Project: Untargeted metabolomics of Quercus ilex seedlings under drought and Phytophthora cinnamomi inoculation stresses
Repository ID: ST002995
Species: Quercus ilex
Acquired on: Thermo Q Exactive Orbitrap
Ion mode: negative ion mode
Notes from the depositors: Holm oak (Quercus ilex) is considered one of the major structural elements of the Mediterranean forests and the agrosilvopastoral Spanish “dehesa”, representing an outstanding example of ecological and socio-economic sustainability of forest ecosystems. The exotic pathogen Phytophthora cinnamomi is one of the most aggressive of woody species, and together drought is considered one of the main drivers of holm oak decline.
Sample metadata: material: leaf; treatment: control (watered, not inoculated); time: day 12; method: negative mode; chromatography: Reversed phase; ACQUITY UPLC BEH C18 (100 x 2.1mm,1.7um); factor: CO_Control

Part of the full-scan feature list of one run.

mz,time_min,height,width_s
445.2441,8.50,4.2e6,9
89.0243,8.50,1.1e6,4
513.2310,8.50,1.0e6,3
645.2736,8.52,1.4e6,4
577.2861,8.52,8.4e6,3
144.9232,8.53,2.5e6,5
287.2226,8.53,2.3e6,3
579.3023,8.54,1.5e6,5
78.9589,8.54,2.0e6,2
115.9205,8.55,4.5e6,14
619.3307,8.58,3.7e6,3
857.4537,8.58,1.7e6,3
839.1823,8.58,1.5e6,3
505.3366,8.58,1.5e6,3
637.2891,8.58,8.1e5,3
78.9589,8.60,2.2e6,7
559.2754,8.60,3.3e6,3
363.2749,8.60,7.9e5,3
937.1807,8.61,2.5e6,3
891.1753,8.61,1.9e6,3
955.1391,8.61,1.0e6,3
255.1059,8.63,1.4e6,3
293.1757,8.64,5.1e6,3
447.2598,8.64,3.3e6,6
89.0243,8.65,1.2e6,14
112.9817,8.66,2.9e6,6
353.1602,8.66,8.0e5,3
695.4006,8.67,9.2e6,3
763.3882,8.67,3.9e6,3
781.3468,8.67,1.4e6,3
555.2442,8.67,1.3e6,3
519.2229,8.67,1.4e6,3
131.9442,8.69,1.7e6,9
115.9205,8.71,4.6e6,9
78.9589,8.71,2.1e6,3
827.4432,8.71,3.4e6,3
553.3591,8.71,1.1e6,3
513.2697,8.71,1.0e6,3
895.4303,8.71,9.4e5,3
144.9233,8.72,2.6e6,6
697.4165,8.73,9.3e5,3
115.9205,8.74,4.8e6,4
99.9256,8.74,9.8e5,22
891.1751,8.76,1.2e6,3
520.9094,8.77,4.9e6,81
937.1805,8.77,4.0e6,3
845.1693,8.77,1.1e6,3
955.1392,8.77,8.4e5,4
391.3062,8.77,3.9e6,6
112.9819,8.77,2.9e6,8
645.2737,8.77,2.3e6,3
78.9589,8.78,2.0e6,5
89.0243,8.78,1.1e6,8
98.9390,8.81,1.1e6,71
447.2600,8.81,9.9e5,3
243.1599,8.81,8.9e5,3
827.4431,8.81,3.3e6,3
112.9821,8.82,2.4e6,1
194.0820,8.82,1.8e6,3
895.4304,8.82,8.3e5,3
131.9442,8.83,1.7e6,10
575.2704,8.83,1.6e6,3
144.9233,8.83,2.8e6,3
78.9589,8.83,1.9e6,2
112.9817,8.84,2.9e6,6
322.9134,8.84,1.8e6,54
248.9092,8.84,1.1e6,76
300.9316,8.85,8.5e5,72
144.9233,8.86,3.0e6,5
78.9589,8.86,1.9e6,2
763.3881,8.87,2.2e6,3
695.4006,8.87,5.2e6,3
254.9262,8.87,2.9e6,72
391.3063,8.88,4.4e6,5
131.9441,8.88,1.8e6,1
456.2187,8.88,1.1e6,3
316.8965,8.88,8.5e5,53
390.9009,8.89,1.1e6,41
115.9205,8.89,5.6e6,13
827.4432,8.89,3.6e6,3
78.9589,8.90,2.1e6,6
99.9256,8.90,1.1e6,11
895.4305,8.90,1.0e6,2
459.2023,8.90,1.5e6,3
232.9442,8.91,3.2e6,87
445.2440,8.92,5.3e6,3
907.4305,8.93,3.2e6,3
270.2073,8.95,8.6e5,2
395.2435,8.95,7.9e5,3
579.3016,8.96,1.1e6,3
509.2359,8.96,8.1e5,3
389.2906,8.97,6.2e6,4
91.0036,8.97,3.8e6,23
93.4966,8.97,1.5e6,1
927.4050,8.98,3.0e6,3
457.2782,8.98,2.6e6,3
695.4007,8.98,1.6e6,3
831.4303,8.98,1.5e6,3
93.6101,8.98,1.0e6,3
93.6082,8.98,9.4e5,3
763.3886,8.98,8.4e5,3
961.4182,8.98,8.2e5,3
893.4304,8.99,3.0e6,3
977.4338,8.99,2.7e6,3
93.4986,8.99,2.4e6,2
558.3254,8.99,1.5e6,3
913.3895,8.99,1.0e6,3
93.4967,9.00,1.7e6,2
331.2487,9.00,1.2e6,3
269.1215,9.02,2.0e6,3
412.9662,9.02,1.8e6,3
390.9010,9.03,8.5e5,3
839.4433,9.04,7.6e6,2
112.9816,9.05,3.2e6,12
907.4310,9.05,2.1e6,3
93.4966,9.05,8.1e5,1
204.9704,9.05,7.9e5,8
166.9936,9.06,8.7e6,15
761.3727,9.06,5.2e6,3
93.4986,9.06,2.4e6,2
977.4337,9.06,2.4e6,3
93.4970,9.06,1.9e6,3
152.9780,9.06,1.6e6,7
795.4521,9.06,1.0e6,2
93.6101,9.06,9.9e5,3
93.6082,9.06,9.4e5,3
961.4179,9.06,8.4e5,3
693.3849,9.07,6.5e6,3
154.9735,9.07,5.6e6,13
893.4304,9.07,2.9e6,3
927.4048,9.07,2.5e6,3
831.4302,9.07,1.2e6,3
913.3896,9.07,8.5e5,3
394.2958,9.08,6.8e6,3
561.2919,9.08,5.7e6,5
629.2792,9.08,1.4e6,3
627.2631,9.09,4.9e6,3
513.2681,9.09,8.9e5,3
445.2441,9.10,2.5e6,3
78.9589,9.10,1.9e6,7
765.3520,9.12,2.4e6,3
831.3760,9.13,1.4e6,3
77.2695,9.13,9.0e5,3
781.3469,9.14,1.9e6,3
685.3720,9.14,8.8e5,3
693.3849,9.16,7.5e6,3
269.1216,9.16,3.5e6,3
309.2069,9.16,9.6e5,4
349.2147,9.17,4.9e6,3
761.3726,9.17,2.6e6,3
779.3307,9.17,8.4e5,3
144.9233,9.18,2.7e6,15
417.2021,9.18,9.3e5,3
253.0828,9.20,1.2e6,3
112.9817,9.21,2.9e6,7
113.9887,9.22,9.7e6,13
685.3715,9.22,8.3e5,3
781.3469,9.22,2.3e6,3
831.3759,9.22,1.6e6,3
747.3703,9.22,1.2e6,3
77.2695,9.22,1.0e6,3
77.2682,9.22,8.2e5,3
825.4639,9.24,5.2e6,3
893.4513,9.24,1.6e6,3
239.0671,9.25,1.8e6,3
89.0243,9.25,1.2e6,39
669.4064,9.25,1.5e6,3
78.9589,9.26,2.0e6,5
233.1544,9.28,2.4e6,3
144.9233,9.30,3.0e6,8
78.9589,9.30,2.0e6,3
131.9441,9.30,1.8e6,2
487.3426,9.31,1.7e6,3
533.3481,9.31,1.0e6,3
391.3062,9.31,1.2e6,3
115.9205,9.32,5.8e6,4
99.9256,9.33,1.1e6,24
98.9390,9.33,1.2e6,29
269.1311,9.34,5.0e6,3
78.9589,9.34,2.0e6,5
144.9233,9.35,3.3e6,5
248.0797,9.35,1.2e6,109
184.9157,9.35,1.2e6,80
387.2861,9.37,1.6e6,3
747.3933,9.37,1.5e6,3
561.2911,9.37,4.7e6,4
679.4055,9.37,3.1e6,3
629.2787,9.37,9.2e5,9
91.0036,9.38,3.6e6,3
198.9315,9.39,1.1e6,103
691.3047,9.39,8.8e5,3
555.3298,9.39,4.7e6,3
623.3173,9.39,1.9e6,3
427.2333,9.39,1.0e6,3
144.9233,9.41,2.6e6,2
825.4640,9.42,8.3e6,3
893.4514,9.42,2.4e6,3
131.9442,9.42,1.8e6,3
78.9590,9.43,1.9e6,3
283.1371,9.45,2.2e6,6
131.9441,9.48,2.0e6,2
115.9205,9.49,5.7e6,3
144.9233,9.49,3.3e6,10
91.0036,9.51,3.7e6,10
487.3427,9.51,1.4e6,3
131.9442,9.52,2.1e6,3
78.9589,9.52,2.0e6,5
99.9256,9.53,1.2e6,19
115.9205,9.54,6.2e6,4
78.9589,9.55,2.0e6,3
98.9391,9.57,1.2e6,9
115.9205,9.58,5.6e6,6
78.9590,9.59,1.9e6,5
422.3275,9.59,1.6e6,3
91.0036,9.60,3.3e6,2
102.9567,9.60,1.4e6,36
313.2383,9.61,1.9e6,2
633.3793,9.61,1.7e6,2
112.9821,9.63,3.6e6,1
221.1545,9.63,2.4e6,2
112.9818,9.64,3.2e6,7
112.9818,9.65,3.2e6,7
78.9589,9.66,1.9e6,1
365.1399,9.67,7.9e5,3
297.1526,9.68,7.6e6,3
112.9812,9.68,2.9e6,3
115.9205,9.68,5.5e6,3
269.1311,9.70,2.0e6,3
78.9589,9.70,1.9e6,4
131.9442,9.71,2.0e6,3
361.1993,9.72,2.2e6,3
429.1867,9.72,9.2e5,2
91.0036,9.73,3.2e6,8
471.3475,9.75,8.6e5,3
633.3792,9.77,3.2e6,3
78.9589,9.78,2.0e6,7
91.0036,9.79,3.4e6,4
144.9233,9.79,2.7e6,4
250.1447,9.80,5.9e6,2
669.3489,9.80,1.1e6,4
131.9442,9.81,2.1e6,3
98.9390,9.81,1.3e6,7
91.0036,9.82,3.2e6,2
112.9819,9.84,3.1e6,7
131.9442,9.86,2.1e6,5
365.1399,9.87,1.5e6,4
99.9256,9.87,1.1e6,12
91.0036,9.88,3.1e6,7
115.9205,9.91,6.1e6,15
144.9233,9.91,3.0e6,9
78.9590,9.93,2.1e6,3
295.2275,9.94,1.8e6,3
112.9815,9.95,3.1e6,4
98.9391,9.95,1.3e6,10
99.9257,9.95,1.1e6,7
131.9442,9.96,2.1e6,5
78.9589,9.98,1.8e6,3
115.9205,9.99,6.3e6,2
110.9757,9.99,6.1e6,172
91.0036,10.00,3.3e6,4
212.9107,10.00,2.0e6,58
265.1477,10.00,1.8e6,3
197.9631,10.00,1.0e6,78
166.9936,10.01,5.0e6,22
789.3524,10.01,5.0e6,2
857.3394,10.02,1.6e6,3
311.2226,10.03,1.1e6,3
115.9205,10.05,6.3e6,6
78.9589,10.05,1.9e6,6
144.9233,10.06,3.1e6,12
91.0036,10.07,3.1e6,3
128.9496,10.07,1.0e6,182
131.9442,10.07,2.4e6,7
613.2802,10.09,1.7e6,3
419.3012,10.09,9.7e5,2
562.3145,10.10,3.9e6,2
789.3524,10.10,2.7e6,2
857.3394,10.10,9.8e5,2
91.0036,10.11,2.9e6,2
154.9735,10.11,3.0e6,30
474.2623,10.11,1.9e6,2
297.2432,10.12,9.7e6,2
266.9188,10.12,3.3e6,77
365.2304,10.12,1.4e6,2
539.3349,10.13,6.7e6,2
517.3529,10.13,6.3e6,2
607.3224,10.13,3.2e6,2
675.3095,10.13,9.3e5,3
280.8980,10.13,8.4e5,15
91.0036,10.13,2.6e6,2
333.1351,10.14,5.1e6,3
401.1224,10.14,1.7e6,3
469.1099,10.14,8.5e5,3
297.1526,10.15,7.2e6,6
115.9205,10.16,6.2e6,3
91.0036,10.16,3.4e6,2
99.9256,10.16,1.3e6,17
102.9319,10.16,1.3e6,132
101.9336,10.17,4.6e6,204
695.2866,10.17,1.6e6,2
645.2580,10.17,1.3e6,2
611.2834,10.17,1.2e6,2
131.9442,10.18,2.3e6,8
549.2832,10.18,8.6e5,2
78.9589,10.18,1.9e6,6
298.1561,10.19,1.3e6,5
562.3146,10.20,4.0e6,2
144.9233,10.20,3.1e6,8
279.1633,10.20,1.6e6,3
91.0036,10.21,2.7e6,3
474.2623,10.21,2.0e6,2
379.1557,10.21,1.9e6,7
78.9589,10.23,1.7e6,2
997.5163,10.23,1.2e6,4
115.9205,10.24,6.4e6,7
636.3961,10.24,1.4e6,2
91.0036,10.24,3.0e6,2
478.3900,10.24,1.9e6,3
471.3476,10.26,7.7e6,2
539.3349,10.26,4.1e6,3
723.3804,10.26,1.8e6,2
627.2996,10.26,6.2e6,2
517.3529,10.26,4.9e6,2
607.3226,10.26,2.1e6,3
695.2868,10.26,1.2e6,2
675.3095,10.26,1.0e6,3
611.2834,10.26,9.8e5,2
645.2580,10.26,8.3e5,2
91.0036,10.28,2.8e6,3
299.2589,10.29,4.3e6,3
249.1494,10.29,8.6e5,2
899.4645,10.30,9.2e5,3
144.9233,10.31,2.7e6,1
131.9442,10.31,2.0e6,2
91.0036,10.32,2.6e6,3
115.9205,10.34,5.9e6,8
564.3302,10.34,1.3e6,2
723.3804,10.34,1.0e6,2
131.9442,10.35,1.9e6,2
144.9233,10.35,3.2e6,4
476.2780,10.35,1.1e6,2
98.9391,10.36,1.3e6,30
91.0036,10.36,2.9e6,1
617.3843,10.37,9.5e5,3
519.3685,10.38,1.7e6,2
587.3561,10.38,1.3e6,2
131.9442,10.39,2.1e6,2
91.0036,10.40,2.8e6,2
561.3276,10.40,4.3e6,2
629.3153,10.40,8.1e5,2
577.2683,10.42,3.0e6,2
78.9589,10.42,1.7e6,5
593.2729,10.42,1.2e6,3
699.3802,10.43,2.0e6,2
279.1633,10.43,1.6e6,3
91.0036,10.43,3.1e6,2
564.3301,10.43,1.2e6,2
112.9818,10.44,2.9e6,7
476.2780,10.45,1.3e6,2
91.0036,10.45,3.2e6,3
377.1611,10.47,1.9e6,3
617.3845,10.47,8.1e5,2
99.9257,10.48,1.3e6,22
561.3276,10.48,2.5e6,2
767.4219,10.48,1.5e6,3
131.9442,10.49,2.3e6,3
519.3685,10.51,1.0e6,3
767.3682,10.51,8.8e5,2
699.3803,10.52,3.0e6,2
505.3016,10.52,1.0e6,2
461.1590,10.53,2.8e6,14
529.1461,10.53,1.4e6,12
577.2683,10.53,1.2e6,3
115.9205,10.54,6.9e6,6
144.9233,10.54,3.5e6,7
91.0036,10.54,2.9e6,2
98.9390,10.54,1.4e6,7
393.1715,10.55,7.5e6,15
379.1557,10.55,1.7e6,7
379.2337,10.55,9.4e5,2
91.0036,10.56,2.8e6,2
271.2277,10.56,8.2e5,2
279.1633,10.56,4.2e6,3
851.5160,10.56,1.5e6,2
537.3275,10.57,8.5e5,2
115.9205,10.58,5.3e6,3
566.3459,10.59,2.2e6,2
540.3303,10.61,3.4e6,2
519.3685,10.61,9.0e5,2
587.3562,10.61,8.6e5,2
78.9589,10.61,1.8e6,4
91.0036,10.62,3.5e6,2
452.2780,10.62,1.2e6,2
523.3399,10.63,6.6e6,2
501.3585,10.63,5.0e6,2
591.3275,10.63,2.5e6,2
659.3149,10.63,1.1e6,2
421.1877,10.64,1.2e6,3
563.3431,10.65,1.2e6,2
537.3276,10.66,1.2e6,2
